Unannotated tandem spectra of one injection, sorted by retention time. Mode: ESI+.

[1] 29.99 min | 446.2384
{"ions": [[56.9920, 73], [71.0530, 108], [73.0860, 225], [74.0190, 62], [80.9950, 41], [90.9900, 159], [99.1011, 1000], [118.9901, 40], [121.0790, 32], [122.0980, 32], [123.0000, 48], [135.1470, 36], [139.0660, 99], [140.1171, 53], [148.9750, 164], [150.0140, 59], [167.0770, 87], [167.8960, 34], [185.1280, 123], [186.0931, 103], [187.1300, 57], [203.1250, 409], [204.1690, 431], [205.1320, 204], [223.9410, 33], [225.1080, 57], [225.9800, 39], [228.0551, 32], [341.0780, 61], [341.9521, 108], [343.9940, 41], [359.0240, 291], [360.0081, 749]]}

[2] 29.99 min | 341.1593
{"ions": [[54.9330, 166], [57.0271, 163], [68.9470, 42], [70.9990, 61], [73.0250, 700], [81.0310, 75], [85.0550, 39], [91.0201, 762], [92.8640, 34], [95.1270, 41], [99.0841, 1000], [109.0291, 34], [111.0661, 41], [134.9961, 31], [269.0420, 34], [299.1681, 48], [323.1430, 39], [324.9760, 313]]}

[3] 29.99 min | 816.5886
{"ions": [[86.0630, 64], [184.1470, 1000], [185.0871, 154], [185.9860, 62], [611.5440, 31], [633.4901, 80], [757.5941, 227]]}

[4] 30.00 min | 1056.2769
{"ions": [[149.0141, 70], [225.0690, 42], [268.9590, 37], [280.9951, 79], [284.9720, 401], [298.9990, 216], [309.1801, 49], [340.9820, 119], [355.0400, 1000], [359.0461, 463], [370.9581, 95], [371.4510, 40], [414.9661, 75], [429.0660, 87], [445.0320, 55], [445.3710, 42], [503.0041, 44], [511.3230, 33], [750.2520, 31], [765.6371, 31], [790.1531, 51]]}

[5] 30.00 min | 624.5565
{"ions": [[69.0000, 34], [71.0990, 33], [73.0420, 104], [82.9370, 34], [91.0500, 54], [95.1020, 49], [109.1041, 31], [149.0271, 260], [167.0531, 290], [221.0690, 706], [225.0310, 850], [226.9310, 122], [239.0791, 1000], [280.7290, 32], [281.0790, 63], [295.1220, 606], [299.0211, 497], [312.7270, 40], [313.1790, 126], [325.2380, 191], [327.3091, 62], [337.2020, 39], [339.2801, 155], [355.0680, 124], [359.0580, 34], [369.0600, 420], [589.5430, 233], [606.6880, 35]]}

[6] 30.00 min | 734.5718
{"ions": [[184.0980, 1000], [185.0291, 248], [186.0820, 112], [495.3130, 177], [551.3260, 279], [551.7391, 40], [607.2600, 138], [607.5731, 118], [607.9090, 30], [612.4481, 125], [612.7640, 75], [663.4970, 168]]}

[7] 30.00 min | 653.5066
{"ions": [[119.1181, 45], [356.3811, 44], [401.2130, 31], [429.3750, 47], [457.4160, 34], [485.1940, 159], [541.4020, 1000], [597.4741, 949], [618.5720, 37]]}

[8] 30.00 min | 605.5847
{"ions": [[81.0451, 43], [83.1021, 35], [95.0800, 54], [97.1010, 34], [109.1261, 34], [225.2251, 52], [299.3520, 897], [346.3550, 1000], [570.6240, 771]]}

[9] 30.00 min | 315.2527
{"ions": [[54.9571, 302], [56.9761, 324], [67.0160, 55], [69.0261, 200], [79.1011, 55], [81.0400, 248], [82.0220, 97], [91.0470, 347], [92.0311, 159], [93.0470, 129], [95.0891, 125], [97.1270, 223], [99.0660, 41], [101.0260, 54], [105.0750, 71], [107.0261, 61], [121.0400, 513], [123.1640, 46], [131.0091, 75], [133.0681, 49], [139.0311, 1000], [149.0180, 348], [149.9490, 77], [150.9301, 49], [159.0430, 141], [167.0131, 65], [173.0741, 55], [185.0710, 261], [187.2230, 43], [203.0940, 864], [223.1610, 45], [225.0031, 84], [226.1030, 264], [227.1470, 106], [255.1750, 61], [297.2090, 48]]}

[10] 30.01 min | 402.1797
{"ions": [[54.9460, 54], [56.9260, 39], [72.9400, 173], [73.9530, 55], [81.0650, 51], [91.0631, 92], [92.0790, 31], [95.0330, 63], [98.9610, 1000], [99.9980, 329], [129.0870, 70], [148.9780, 214], [149.9670, 133], [156.9580, 54], [167.0690, 206], [168.0390, 130], [171.0910, 184], [185.1010, 75], [203.0720, 32], [221.0741, 398], [222.1200, 399], [225.0681, 794], [226.0441, 763], [227.0641, 156], [228.0640, 95], [239.0910, 449], [240.0990, 564], [281.9691, 64], [295.1290, 226], [296.1071, 689], [296.8530, 32], [299.1280, 143], [300.1240, 312], [313.0180, 71], [314.0800, 251], [347.1270, 35]]}

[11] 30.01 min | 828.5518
{"ions": [[86.1170, 45], [184.1230, 1000], [185.0500, 193], [186.0320, 73], [264.2560, 68], [282.3311, 113], [300.3100, 122], [318.1721, 30], [630.7391, 65], [645.5110, 109], [648.7330, 541], [666.6640, 160], [769.5630, 38]]}

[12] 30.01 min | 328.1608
{"ions": [[57.0760, 102], [68.9250, 33], [71.0331, 53], [73.0501, 89], [91.0631, 119], [95.0960, 60], [99.0301, 227], [109.1360, 36], [111.1180, 35], [112.9970, 32], [153.1950, 55], [153.9690, 75], [191.0971, 31], [221.0831, 829], [225.0361, 291], [226.9451, 57], [230.0771, 45], [233.0050, 66], [233.9691, 63], [235.0730, 32], [239.0441, 1000], [252.1371, 59], [311.2590, 30]]}

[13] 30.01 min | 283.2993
{"ions": [[54.9540, 112], [88.0851, 372], [142.0591, 1000]]}

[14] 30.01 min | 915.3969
{"ions": [[141.9790, 649], [146.8761, 1000], [164.9571, 213], [183.9130, 371], [288.0751, 389], [306.1480, 242], [316.9010, 196], [389.0350, 301], [425.8021, 405], [464.4720, 253], [478.3100, 282], [484.2991, 243], [496.8780, 248], [543.9980, 252], [547.0361, 219], [552.8240, 274], [585.3950, 261], [602.9720, 348], [620.7360, 360], [625.2371, 311], [646.4400, 213], [647.5920, 443], [666.5710, 305], [674.6270, 434], [757.4230, 220], [759.0510, 203], [760.4620, 262], [771.5190, 764], [780.8221, 260], [795.3210, 222], [812.7241, 386], [830.5260, 382], [833.3540, 446], [835.9260, 396], [838.6910, 374], [897.3570, 297]]}

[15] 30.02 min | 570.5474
{"ions": [[67.0030, 190], [69.0530, 156], [71.0380, 181], [80.9861, 204], [83.1200, 169], [85.0630, 227], [93.0180, 112], [95.0491, 391], [96.9290, 89], [99.0021, 77], [103.9990, 72], [109.1280, 354], [121.1320, 115], [123.0530, 177], [135.0970, 176], [162.9871, 61], [183.9951, 77], [197.0350, 70], [225.2520, 274], [254.1120, 57], [266.1070, 90], [267.2740, 101], [271.1901, 162], [284.2961, 642], [285.3260, 402], [302.3260, 256], [303.1250, 109], [368.3370, 171], [369.3760, 469], [457.2231, 77], [489.3640, 124], [513.4990, 148], [516.5090, 72], [533.5690, 56], [534.0630, 73], [551.5880, 1000]]}

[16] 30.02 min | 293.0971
{"ions": [[54.9831, 32], [56.9961, 119], [58.9240, 84], [68.9720, 33], [71.0481, 41], [83.0501, 38], [85.0231, 39], [92.9150, 37], [95.0570, 31], [101.0660, 581], [109.1360, 34], [123.0510, 1000], [135.1001, 57], [137.0970, 37], [149.0170, 271], [151.0510, 31], [159.0341, 45], [175.2150, 33], [177.0270, 44], [181.1440, 85], [193.1360, 57], [197.1070, 170], [202.9880, 31], [209.1290, 31], [233.0811, 52], [257.1780, 38], [265.1900, 33], [275.3220, 54]]}

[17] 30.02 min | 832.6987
{"ions": [[86.1210, 151], [146.9530, 181], [184.0551, 859], [185.0410, 35], [341.2540, 40], [627.5491, 108], [649.5231, 1000], [773.5421, 344], [832.7001, 344]]}

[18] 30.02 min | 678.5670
{"ions": [[66.9480, 90], [81.0660, 93], [83.0370, 53], [95.0001, 83], [109.0610, 57], [133.0260, 110], [134.9880, 101], [137.1160, 52], [162.9140, 53], [177.1221, 94], [184.0270, 654], [185.1020, 84], [245.1571, 97], [265.2991, 181], [353.0901, 61], [358.3820, 55], [358.7431, 156], [379.0340, 88], [379.3751, 669], [379.7560, 57], [381.3880, 1000], [396.3511, 71], [401.2271, 55], [422.4660, 53], [428.8321, 122], [470.9750, 185], [512.8860, 206], [527.8450, 152], [554.5140, 57], [554.9440, 346], [573.5390, 54], [601.3150, 65], [601.6490, 193], [660.6771, 60], [661.4880, 58], [661.8120, 70]]}

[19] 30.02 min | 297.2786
{"ions": [[54.9611, 210], [56.9770, 250], [67.0051, 60], [68.9690, 125], [70.9860, 84], [73.0451, 280], [74.9640, 119], [81.0780, 206], [83.0491, 138], [84.9410, 38], [91.0350, 253], [92.9430, 93], [95.0461, 100], [97.0461, 134], [107.0840, 38], [109.0780, 72], [111.0751, 86], [121.0510, 63], [132.9880, 52], [135.0981, 45], [139.1130, 60], [149.1111, 36], [195.0541, 35], [199.2100, 52], [225.0800, 446], [226.0150, 126], [226.9500, 1000], [228.0690, 40], [228.9421, 135], [269.1561, 32], [279.1251, 70], [281.0940, 109], [283.0521, 241]]}

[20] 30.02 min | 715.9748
{"ions": [[184.0630, 861], [356.7080, 253], [358.4290, 162], [358.8450, 139], [372.8010, 140], [385.4280, 159], [386.6860, 422], [400.7500, 491], [401.8311, 139], [402.8811, 150], [427.6980, 531], [428.8621, 629], [443.0811, 213], [444.1931, 234], [444.7920, 188], [469.8700, 222], [470.9690, 635], [484.8040, 205], [485.7430, 513], [495.5370, 155], [498.9831, 209], [511.0741, 171], [511.8141, 184], [512.8461, 922], [517.8430, 226], [523.8220, 254], [538.1320, 144], [538.8420, 222], [540.0110, 165], [544.8660, 144], [551.7620, 223], [565.8901, 299], [581.0500, 1000], [593.8531, 539], [594.5760, 146], [607.9641, 723]]}

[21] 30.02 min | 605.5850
{"ions": [[81.0630, 35], [83.0440, 38], [95.1320, 52], [97.0420, 35], [299.2510, 570], [300.2940, 534], [346.3810, 480], [347.4001, 717], [571.6000, 1000]]}

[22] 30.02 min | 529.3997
{"ions": [[86.0971, 45], [104.0790, 712], [184.0571, 1000], [473.3030, 33], [511.3930, 180], [529.3950, 673]]}

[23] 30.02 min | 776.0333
{"ions": [[86.1110, 52], [184.0381, 1000], [185.0450, 124], [315.3590, 121], [316.3051, 149], [384.8200, 47], [399.7161, 36], [426.7700, 152], [441.8030, 54], [468.8391, 79], [483.7881, 33], [495.9000, 31], [510.9660, 208], [514.8260, 118], [542.8831, 105], [564.8070, 38], [579.0050, 97], [591.8770, 51], [605.9830, 51], [716.0850, 119]]}

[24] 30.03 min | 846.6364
{"ions": [[70.9641, 36], [86.0220, 142], [125.1111, 31], [146.9960, 124], [184.1100, 1000], [185.0700, 75], [286.1761, 30], [641.5920, 65], [663.6271, 246], [787.6071, 557]]}

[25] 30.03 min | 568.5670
{"ions": [[59.9690, 92], [123.1490, 85], [256.2100, 33], [266.2670, 258], [284.2670, 939], [302.2560, 473], [368.3710, 262], [532.4930, 127], [550.5961, 1000]]}

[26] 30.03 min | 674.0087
{"ions": [[128.9581, 81], [231.0410, 121], [314.2310, 165], [353.6550, 154], [381.9540, 203], [396.6650, 137], [397.1721, 186], [397.6740, 219], [398.0220, 310], [398.9520, 67], [423.4680, 163], [423.8611, 423], [425.1380, 75], [438.6561, 332], [440.0590, 107], [447.4110, 88], [449.4310, 130], [452.7450, 163], [465.8110, 900], [479.7170, 96], [481.0200, 122], [486.4780, 80], [495.0521, 122], [507.6610, 274], [508.0710, 617], [508.5220, 112], [512.8730, 145], [522.7170, 186], [523.0410, 514], [541.1870, 72], [544.9050, 254], [549.9950, 1000], [564.0140, 71], [573.0300, 151], [581.9150, 103], [615.0050, 87]]}

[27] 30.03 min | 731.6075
{"ions": [[184.0560, 1000], [185.0300, 177]]}

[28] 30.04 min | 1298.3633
{"ions": [[150.0241, 93], [222.1800, 149], [226.1861, 117], [226.9171, 148], [239.0260, 118], [241.2991, 109], [269.0550, 98], [271.9040, 137], [285.0571, 666], [285.8630, 156], [286.2600, 334], [286.8871, 361], [287.1870, 217], [299.0590, 848], [300.0271, 211], [300.9780, 213], [340.9690, 181], [345.0201, 112], [354.9810, 996], [356.0100, 715], [357.0530, 1000], [357.9821, 169], [358.7530, 424], [359.0920, 739], [359.9971, 739], [360.9810, 766], [370.9600, 185], [414.8361, 92], [431.8630, 124], [572.5510, 76], [574.7010, 77], [580.5430, 82], [624.2470, 77], [651.8070, 86], [668.9760, 125], [872.2831, 104]]}

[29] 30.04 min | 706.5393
{"ions": [[86.0280, 42], [184.1310, 1000], [185.0500, 115]]}

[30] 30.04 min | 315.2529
{"ions": [[54.9571, 425], [56.9870, 713], [70.9790, 158], [72.0250, 162], [81.0810, 262], [82.0391, 177], [91.0370, 159], [92.1190, 154], [93.0791, 117], [96.0510, 146], [97.0940, 157], [97.9101, 105], [102.0990, 583], [110.9930, 98], [121.1540, 518], [123.1440, 127], [133.1140, 121], [139.1300, 271], [149.1100, 203], [157.0321, 101], [159.0040, 245], [159.9050, 156], [171.1631, 122], [175.9541, 187], [185.0540, 142], [186.1680, 270], [188.0480, 103], [203.0401, 318], [204.1550, 647], [216.1810, 1000], [227.0320, 140], [239.1840, 118], [253.1971, 118], [257.9741, 98], [260.0301, 281], [299.1681, 131]]}

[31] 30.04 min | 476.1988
{"ions": [[72.9730, 133], [88.0900, 206], [97.0740, 120], [123.1270, 119], [142.1000, 1000], [149.0580, 348], [149.8501, 167], [151.0511, 309], [167.0220, 370], [168.0350, 155], [184.0970, 175], [202.1680, 355], [221.1540, 182], [222.0510, 167], [223.2100, 135], [223.9491, 175], [225.0551, 312], [226.0710, 304], [226.9261, 361], [227.9691, 299], [240.1390, 134], [240.9220, 646], [242.0571, 292], [295.9061, 164], [296.2921, 141], [297.0860, 228], [298.1950, 363], [299.0510, 210], [300.0211, 368], [301.0461, 323], [301.8490, 441], [356.1770, 182], [370.1650, 249], [371.2261, 167], [372.1211, 795], [461.4011, 228]]}

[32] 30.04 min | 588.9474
{"ions": [[250.2250, 46], [262.2380, 99], [299.1841, 140], [346.4040, 82], [355.7010, 54], [356.7390, 1000], [357.7751, 49], [371.0670, 31], [371.7150, 601], [374.9171, 60], [376.9250, 38], [389.0490, 56], [397.9050, 52], [398.3290, 124], [398.8260, 247], [413.7120, 84], [414.0921, 146], [440.7070, 322], [441.1190, 152], [441.4800, 35], [444.6700, 33], [455.7640, 212], [481.8750, 48], [482.7880, 155], [497.9360, 71], [560.9141, 34], [570.6151, 40]]}

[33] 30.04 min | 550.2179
{"ions": [[148.9190, 43], [150.0240, 87], [150.9771, 73], [167.1100, 44], [221.1370, 153], [222.0900, 111], [223.0950, 137], [225.0390, 126], [226.0190, 82], [227.0140, 102], [238.7740, 63], [239.1010, 102], [240.0270, 146], [241.0590, 243], [242.1430, 48], [297.2330, 43], [297.9480, 64], [300.1410, 89], [301.0001, 93], [301.9750, 62], [354.9070, 62], [357.0280, 287], [370.0270, 53], [371.9220, 75], [372.2760, 97], [383.7281, 89], [385.0230, 612], [425.8000, 82], [426.7540, 1000], [440.1750, 101], [441.1201, 153], [468.7290, 230], [469.0891, 224], [496.2980, 78], [497.2591, 396], [510.8570, 152]]}

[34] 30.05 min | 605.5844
{"ions": [[299.2240, 107], [300.2200, 167], [301.3491, 95], [346.3650, 51], [347.3600, 174], [348.3580, 131], [383.0570, 38], [383.3840, 38], [439.2331, 298], [495.2921, 1000], [551.3641, 400], [572.6340, 280]]}

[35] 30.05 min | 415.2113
{"ions": [[111.1140, 60], [119.0250, 1000], [120.0691, 601], [129.0250, 67], [151.0760, 47], [202.2380, 32], [216.0820, 50], [344.9841, 32], [346.0620, 89]]}

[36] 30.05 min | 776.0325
{"ions": [[86.0801, 66], [146.9990, 48], [184.0470, 1000], [185.1980, 172], [185.9750, 96], [314.3340, 68], [316.3790, 59], [317.3551, 45], [355.9450, 54], [357.9360, 39], [384.6660, 34], [399.7851, 33], [401.9780, 43], [426.7790, 47], [427.8670, 104], [442.7630, 40], [469.8270, 80], [484.8361, 78], [485.7710, 36], [510.9990, 61], [511.9290, 201], [515.6730, 44], [516.0010, 65], [527.0541, 34], [527.9310, 58], [537.7701, 38], [543.9330, 50], [554.1260, 39], [571.5641, 63], [579.9091, 124], [592.9400, 71], [593.6870, 41], [606.9421, 73], [716.8420, 137], [717.4960, 50], [760.4031, 101]]}

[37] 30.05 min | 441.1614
{"ions": [[56.9610, 42], [66.9810, 32], [69.0311, 35], [71.0001, 37], [81.0901, 31], [83.0541, 41], [95.0671, 57], [97.1151, 44], [98.9980, 1000], [102.0210, 34], [109.1480, 69], [111.0840, 51], [120.9050, 32], [123.0051, 43], [153.0841, 35], [159.0180, 125], [180.9950, 46], [265.2090, 82], [284.2431, 39], [315.1790, 135], [328.9220, 44], [329.3510, 30], [352.1810, 413], [357.0251, 82], [381.3521, 148], [384.3751, 35], [384.9880, 82], [385.3050, 61], [398.7720, 50], [423.1281, 31]]}

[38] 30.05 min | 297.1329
{"ions": [[54.9130, 175], [56.9841, 242], [69.0000, 177], [72.9501, 258], [75.0170, 53], [79.0800, 44], [81.0731, 173], [83.0810, 80], [85.0140, 67], [91.0770, 233], [93.0740, 102], [95.0880, 72], [97.1051, 75], [109.1011, 36], [111.0560, 56], [121.0340, 33], [125.0231, 34], [135.0750, 54], [198.9651, 40], [209.1870, 34], [225.0260, 330], [225.8940, 78], [226.2500, 120], [227.0161, 1000], [228.9561, 144], [241.0980, 34], [265.0851, 37], [267.0540, 36], [279.2640, 96], [281.0341, 109], [282.9220, 135]]}

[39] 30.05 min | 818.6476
{"ions": [[184.0500, 1000], [184.9290, 43], [613.4690, 36], [635.6010, 141], [759.6600, 238]]}

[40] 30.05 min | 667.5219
{"ions": [[81.0760, 32], [85.1200, 31], [95.0281, 31], [111.0401, 40], [253.2580, 38], [264.2470, 159], [265.3281, 185], [266.2241, 34], [282.1931, 176], [300.3130, 184], [301.2840, 176], [319.3630, 45], [499.3120, 104], [543.5181, 32], [555.4590, 795], [611.5161, 701], [613.6901, 41], [631.6740, 164], [649.7010, 1000]]}

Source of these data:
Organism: Homo sapiens
Mass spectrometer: Orbitrap Eclipse
Method: MS/MS in quadrupole linear ion trap
Material: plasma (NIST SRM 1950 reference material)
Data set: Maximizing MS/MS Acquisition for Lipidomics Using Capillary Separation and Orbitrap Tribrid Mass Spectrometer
